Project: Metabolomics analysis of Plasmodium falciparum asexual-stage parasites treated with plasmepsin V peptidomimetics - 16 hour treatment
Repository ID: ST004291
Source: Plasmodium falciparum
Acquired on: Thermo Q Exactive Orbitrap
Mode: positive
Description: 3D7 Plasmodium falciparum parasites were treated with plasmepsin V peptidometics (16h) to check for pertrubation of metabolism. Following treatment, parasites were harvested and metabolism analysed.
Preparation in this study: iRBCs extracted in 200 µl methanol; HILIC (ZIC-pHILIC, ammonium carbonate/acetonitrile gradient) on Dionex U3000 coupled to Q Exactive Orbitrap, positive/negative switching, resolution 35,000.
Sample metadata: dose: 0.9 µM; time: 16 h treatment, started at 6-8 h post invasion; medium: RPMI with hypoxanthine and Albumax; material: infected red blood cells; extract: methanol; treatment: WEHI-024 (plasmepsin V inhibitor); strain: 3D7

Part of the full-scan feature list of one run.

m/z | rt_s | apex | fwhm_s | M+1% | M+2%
144.982 | 411 | 2.4e5 | 175 | - | -
146.980 | 411 | 1.2e5 | 101 | - | -
1114.759 | 412 | 5.9e4 | 116 | - | -
537.874 | 415 | 6.6e4 | 38 | - | -
239.127 | 417 | 3.8e4 | 39 | - | -
727.819 | 420 | 7.7e4 | 130 | - | -
832.312 | 420 | 3.2e4 | 26 | 52 | -
128.943 | 420 | 3.2e4 | 22 | - | -
361.139 | 421 | 6.8e4 | 4 | - | -
228.179 | 422 | 1.1e5 | 19 | - | -
276.195 | 422 | 7.9e4 | 78 | - | -
241.154 | 422 | 4.5e4 | 73 | - | -
258.096 | 422 | 4.5e4 | 6 | - | -
170.081 | 422 | 3.4e4 | 54 | - | -
1083.758 | 423 | 4.0e4 | 35 | - | -
495.883 | 423 | 3.8e4 | 37 | - | -
778.828 | 424 | 1.7e5 | 175 | - | -
168.123 | 424 | 1.1e5 | 17 | - | -
173.079 | 424 | 5.9e4 | 18 | - | -
927.286 | 424 | 3.8e4 | 26 | - | -
928.754 | 424 | 3.2e4 | 20 | - | -
151.096 | 425 | 2.2e5 | 16 | 8 | -
694.846 | 425 | 2.0e5 | 176 | - | -
1041.767 | 425 | 4.1e4 | 38 | - | -
800.810 | 426 | 2.6e5 | 171 | - | -
223.096 | 426 | 1.9e5 | 105 | 16 | -
279.159 | 426 | 1.6e5 | 121 | - | -
674.837 | 426 | 1.3e5 | 137 | - | -
999.775 | 426 | 7.7e4 | 114 | 21 | -
811.798 | 426 | 6.0e4 | 90 | - | -
130.966 | 426 | 5.4e4 | 39 | - | -
1158.721 | 426 | 3.6e4 | 9 | - | -
1011.767 | 426 | 3.4e4 | 19 | - | -
1273.702 | 426 | 3.3e4 | 46 | - | -
842.800 | 427 | 1.4e5 | 139 | - | -
705.837 | 427 | 1.2e5 | 113 | 14 | -
601.847 | 427 | 7.3e4 | 78 | - | -
937.774 | 427 | 6.8e4 | 77 | 17 | -
875.776 | 427 | 3.6e4 | 9 | - | -
782.773 | 427 | 3.3e4 | 79 | - | -
284.221 | 428 | 5.6e4 | 141 | - | -
327.007 | 428 | 5.5e4 | 99 | - | -
199.169 | 428 | 5.0e4 | 98 | - | -
294.206 | 428 | 3.9e4 | 50 | - | -
717.329 | 428 | 3.2e4 | 39 | - | -
506.874 | 429 | 4.9e4 | 69 | - | -
317.171 | 429 | 4.2e4 | 27 | - | -
915.793 | 430 | 6.8e4 | 34 | - | -
621.855 | 431 | 1.1e5 | 153 | - | -
685.828 | 431 | 8.4e4 | 121 | - | -
128.938 | 432 | 3.3e4 | 9 | - | -
822.793 | 433 | 8.4e4 | 113 | - | -
957.784 | 433 | 6.4e4 | 114 | - | -
128.971 | 433 | 3.4e4 | 6 | - | -
853.792 | 434 | 7.3e4 | 114 | - | -
304.248 | 434 | 3.9e4 | 57 | - | -
329.005 | 435 | 5.9e4 | 81 | - | -
365.206 | 435 | 3.7e4 | 66 | - | -
592.798 | 438 | 3.2e4 | 23 | - | -
312.216 | 441 | 3.2e4 | 23 | - | -
128.957 | 444 | 4.8e4 | 5 | - | -
217.180 | 446 | 3.5e4 | 42 | - | -
234.133 | 447 | 2.3e5 | 101 | - | -
400.243 | 447 | 1.3e5 | 90 | - | -
383.217 | 447 | 9.3e4 | 73 | - | -
207.124 | 448 | 5.6e4 | 70 | - | -
218.110 | 448 | 4.6e4 | 82 | - | -
257.149 | 448 | 4.6e4 | 45 | - | -
313.176 | 448 | 4.2e4 | 18 | - | -
432.280 | 449 | 3.4e4 | 18 | - | -
215.126 | 450 | 3.5e4 | 18 | - | -
344.227 | 451 | 3.1e4 | 16 | - | -
114.091 | 452 | 1.5e5 | 17 | - | -
193.143 | 452 | 7.1e4 | 33 | - | -
859.660 | 452 | 6.7e4 | 66 | - | -
173.128 | 452 | 5.8e4 | 5 | - | -
158.154 | 452 | 4.5e4 | 65 | - | -
135.101 | 452 | 4.0e4 | 25 | - | -
675.542 | 452 | 3.9e4 | 13 | - | -
152.128 | 452 | 3.6e4 | 21 | - | -
169.086 | 452 | 3.5e4 | 17 | - | -
185.117 | 452 | 3.5e4 | 10 | - | -
300.201 | 452 | 3.4e4 | 16 | - | -
239.139 | 453 | 2.5e5 | 6 | 14 | -
239.089 | 453 | 8.0e4 | 43 | - | -
163.133 | 453 | 5.6e4 | 54 | - | -
231.185 | 453 | 5.1e4 | 79 | - | -
157.083 | 453 | 4.4e4 | 13 | - | -
469.338 | 453 | 4.1e4 | 4 | - | -
689.557 | 453 | 3.9e4 | 10 | - | -
231.251 | 453 | 3.7e4 | 8 | - | -
155.106 | 453 | 3.5e4 | 8 | - | -
193.133 | 453 | 3.4e4 | 7 | - | -
151.032 | 454 | 2.0e5 | 6 | - | -
522.355 | 454 | 1.9e5 | 4 | 15 | -
177.054 | 454 | 1.8e5 | 5 | - | -
546.353 | 454 | 1.5e5 | 4 | - | -
143.118 | 454 | 1.1e5 | 6 | - | -
655.276 | 454 | 1.1e5 | 3 | - | -
613.415 | 454 | 6.7e4 | 3 | - | -
129.102 | 454 | 6.2e4 | 9 | - | -
249.205 | 454 | 5.7e4 | 46 | - | -
435.330 | 457 | 2.7e5 | 7 | - | -
272.233 | 458 | 2.7e5 | 6 | - | -
373.231 | 458 | 1.9e5 | 6 | - | -
300.204 | 460 | 2.6e5 | 5 | - | -
343.305 | 460 | 2.4e5 | 6 | - | -
692.423 | 460 | 2.0e5 | 4 | - | -
452.358 | 460 | 1.9e5 | 3 | - | -
814.685 | 461 | 2.8e5 | 11 | - | -
332.330 | 461 | 2.4e5 | 8 | - | -
660.377 | 461 | 2.2e5 | 5 | - | -
482.185 | 461 | 1.3e5 | 3 | - | -
215.129 | 461 | 1.1e5 | 3 | - | -
838.679 | 461 | 9.9e4 | 5 | - | -
817.704 | 462 | 1.1e5 | 8 | - | -
682.359 | 462 | 9.8e4 | 7 | - | -
231.124 | 462 | 8.4e4 | 4 | - | -
281.105 | 463 | 9.9e4 | 6 | - | -
330.692 | 463 | 8.6e4 | 7 | - | -
786.597 | 463 | 8.4e4 | 8 | - | -
680.926 | 463 | 7.9e4 | 6 | - | -
656.426 | 463 | 7.3e4 | 5 | - | -
235.080 | 463 | 6.7e4 | 7 | - | -
787.666 | 464 | 1.8e5 | 17 | - | -
405.198 | 464 | 8.5e4 | 32 | - | -
230.248 | 464 | 5.0e4 | 8 | - | -
204.087 | 464 | 4.9e4 | 6 | - | -
400.243 | 464 | 1.2e5 | 74 | - | -
758.566 | 464 | 7.8e4 | 9 | - | -
392.287 | 464 | 7.1e4 | 7 | - | -
670.946 | 464 | 5.1e4 | 9 | - | -
762.595 | 464 | 4.9e4 | 8 | - | -
189.123 | 464 | 4.5e4 | 8 | - | -
455.160 | 465 | 7.0e4 | 13 | - | -
692.924 | 465 | 4.6e4 | 5 | - | -
340.315 | 466 | 5.3e4 | 20 | - | -
499.827 | 466 | 3.6e4 | 9 | - | -
304.300 | 467 | 1.2e5 | 21 | - | -
801.810 | 467 | 4.3e4 | 9 | - | -
885.294 | 467 | 4.0e4 | 8 | - | -
244.154 | 467 | 3.9e4 | 9 | - | -
124.039 | 468 | 6.2e4 | 9 | - | -
227.215 | 468 | 4.7e4 | 7 | - | -
128.971 | 468 | 4.6e4 | 6 | - | -
156.076 | 468 | 4.4e4 | 10 | - | -
447.848 | 468 | 3.6e4 | 9 | - | -
212.936 | 469 | 2.3e5 | 114 | - | -
694.846 | 469 | 2.1e5 | 109 | - | -
212.033 | 469 | 5.9e4 | 8 | - | -
874.301 | 469 | 5.4e4 | 5 | - | -
1273.699 | 469 | 5.2e4 | 6 | - | -
1095.249 | 469 | 4.4e4 | 15 | - | -
424.863 | 470 | 1.8e5 | 97 | - | -
1030.775 | 470 | 1.0e5 | 88 | - | -
208.938 | 470 | 7.1e4 | 43 | - | -
592.831 | 470 | 5.1e4 | 8 | - | -
633.347 | 470 | 4.7e4 | 6 | - | -
144.982 | 471 | 2.9e5 | 129 | - | -
654.828 | 471 | 1.5e5 | 117 | - | -
1125.746 | 471 | 3.6e4 | 8 | - | -
230.139 | 472 | 4.3e4 | 23 | - | -
341.885 | 472 | 4.0e4 | 6 | - | -
332.257 | 472 | 3.8e4 | 10 | - | -
600.405 | 472 | 3.7e4 | 9 | - | -
152.070 | 473 | 1.4e5 | 9 | - | -
382.178 | 473 | 7.3e4 | 8 | - | -
329.005 | 473 | 6.4e4 | 35 | - | -
134.060 | 473 | 6.0e4 | 8 | - | -
188.032 | 473 | 4.9e4 | 10 | - | -
269.160 | 473 | 4.9e4 | 9 | - | -
340.177 | 473 | 4.2e4 | 10 | - | -
179.106 | 474 | 1.7e5 | 19 | - | -
357.282 | 474 | 8.2e4 | 11 | - | -
979.764 | 474 | 6.7e4 | 22 | - | -
1158.711 | 474 | 5.3e4 | 6 | - | -
95.060 | 474 | 4.4e4 | 5 | - | -
275.913 | 474 | 4.3e4 | 9 | - | -
168.065 | 475 | 2.9e5 | 12 | 12 | -
274.934 | 475 | 1.9e5 | 109 | - | -
486.868 | 475 | 1.9e5 | 120 | - | -
552.810 | 475 | 1.5e5 | 126 | - | -
235.074 | 475 | 1.3e5 | 10 | - | -
643.838 | 475 | 1.3e5 | 28 | - | -
990.753 | 475 | 7.8e4 | 14 | - | -
1114.756 | 475 | 6.6e4 | 31 | - | -
195.065 | 475 | 5.7e4 | 8 | - | -
801.311 | 475 | 5.1e4 | 9 | - | -
224.100 | 475 | 4.2e4 | 7 | - | -
124.087 | 475 | 4.2e4 | 28 | - | -
811.665 | 475 | 4.0e4 | 4 | - | -
231.185 | 475 | 3.8e4 | 12 | - | -
1116.736 | 475 | 3.6e4 | 17 | - | -
759.570 | 475 | 3.6e4 | 6 | - | -
124.097 | 475 | 3.3e4 | 4 | - | -
150.055 | 476 | 6.9e4 | 11 | - | -
199.169 | 476 | 4.6e4 | 8 | - | -
864.783 | 476 | 4.3e4 | 7 | - | -
172.116 | 476 | 3.8e4 | 10 | - | -
508.846 | 477 | 1.0e5 | 75 | - | -
